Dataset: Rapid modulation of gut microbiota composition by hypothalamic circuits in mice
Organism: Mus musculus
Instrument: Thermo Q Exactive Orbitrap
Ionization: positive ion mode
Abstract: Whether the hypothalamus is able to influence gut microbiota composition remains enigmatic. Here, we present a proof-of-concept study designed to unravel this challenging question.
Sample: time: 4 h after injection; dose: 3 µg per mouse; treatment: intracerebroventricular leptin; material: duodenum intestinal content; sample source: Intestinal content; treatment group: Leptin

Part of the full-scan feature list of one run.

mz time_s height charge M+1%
310.176 1053 1.6e5 - -
169.097 1053 7.7e4 - -
278.128 1053 5.5e4 - -
441.340 1053 3.5e4 - -
284.135 1057 4.2e5 - -
218.150 1057 1.2e5 - -
306.117 1057 9.8e4 - -
150.091 1057 3.9e4 - -
243.109 1060 4.6e5 1 12
270.119 1060 4.4e5 - -
288.228 1060 3.7e5 - -
260.171 1060 1.9e5 - -
402.234 1060 1.1e5 - -
213.639 1060 1.1e5 - -
292.101 1060 9.9e4 - -
144.618 1060 9.3e4 - -
301.187 1060 9.1e4 - -
142.026 1060 4.8e4 - -
95.063 1060 3.2e4 - -
213.098 1063 1.2e6 1 10
235.080 1063 1.1e5 - -
250.122 1063 5.3e4 - -
398.178 1063 4.2e4 - -
289.187 1066 3.0e5 - -
265.090 1069 9.1e4 - -
333.188 1069 6.9e4 - -
138.103 1069 5.9e4 - -
336.244 1069 4.8e4 - -
145.097 1069 3.7e4 - -
502.498 1069 3.5e4 - -
303.177 1069 3.2e4 - -
331.197 1073 1.7e5 - -
304.161 1073 5.7e4 - -
121.084 1073 5.5e4 - -
131.120 1073 4.3e4 - -
295.226 1073 3.5e4 - -
141.113 1076 6.2e5 - -
167.118 1076 1.9e5 - -
513.309 1076 1.8e5 2 76
116.107 1076 1.2e5 - -
268.138 1076 9.8e4 - -
142.939 1076 6.3e4 - -
137.107 1076 4.2e4 - -
166.072 1076 3.9e4 - -
206.102 1076 3.5e4 - -
95.056 1076 3.4e4 - -
227.925 1076 3.3e4 - -
183.965 1076 3.2e4 - -
173.165 1079 7.0e4 - -
302.243 1079 4.4e4 - -
506.493 1079 3.5e4 - -
146.060 1079 3.2e4 - -
151.626 1082 6.2e5 2 15
319.197 1082 1.6e5 - -
166.081 1082 3.2e4 - -
276.166 1085 1.6e6 1 10
104.071 1085 1.5e6 - -
111.055 1085 1.1e6 - -
61.029 1085 2.9e5 - -
118.066 1085 2.4e5 - -
287.244 1085 1.2e5 - -
275.171 1085 1.1e5 - -
298.148 1085 1.1e5 - -
181.072 1085 5.4e4 - -
85.076 1085 5.0e4 - -
348.070 1085 4.6e4 - -
176.128 1085 3.5e4 - -
174.112 1085 3.4e4 - -
170.165 1089 4.4e5 - -
232.140 1089 3.9e5 - -
349.208 1089 3.9e5 - -
371.190 1089 8.3e4 - -
276.155 1089 4.2e4 - -
305.182 1092 2.0e5 - -
199.143 1092 1.7e5 - -
332.193 1092 6.8e4 - -
327.163 1092 4.4e4 - -
250.122 1092 3.8e4 - -
347.203 1095 6.9e4 - -
218.150 1098 1.3e6 1 9
240.132 1098 1.8e5 - -
87.044 1098 8.6e4 - -
92.059 1098 4.4e4 - -
134.106 1098 3.7e4 - -
110.057 1098 3.2e4 - -
88.076 1102 9.3e5 - -
289.162 1102 2.8e5 - -
215.655 1102 6.1e4 - -
161.128 1108 1.4e6 1 7
270.142 1108 3.1e5 - -
144.102 1108 2.9e5 - -
114.062 1108 2.6e5 - -
291.185 1108 1.9e5 - -
303.177 1108 1.6e5 - -
572.242 1108 1.1e5 - -
355.119 1108 5.5e4 - -
204.134 1111 5.3e5 - -
139.098 1111 1.6e5 - -
346.208 1111 4.8e4 - -
262.151 1118 7.5e5 1 8
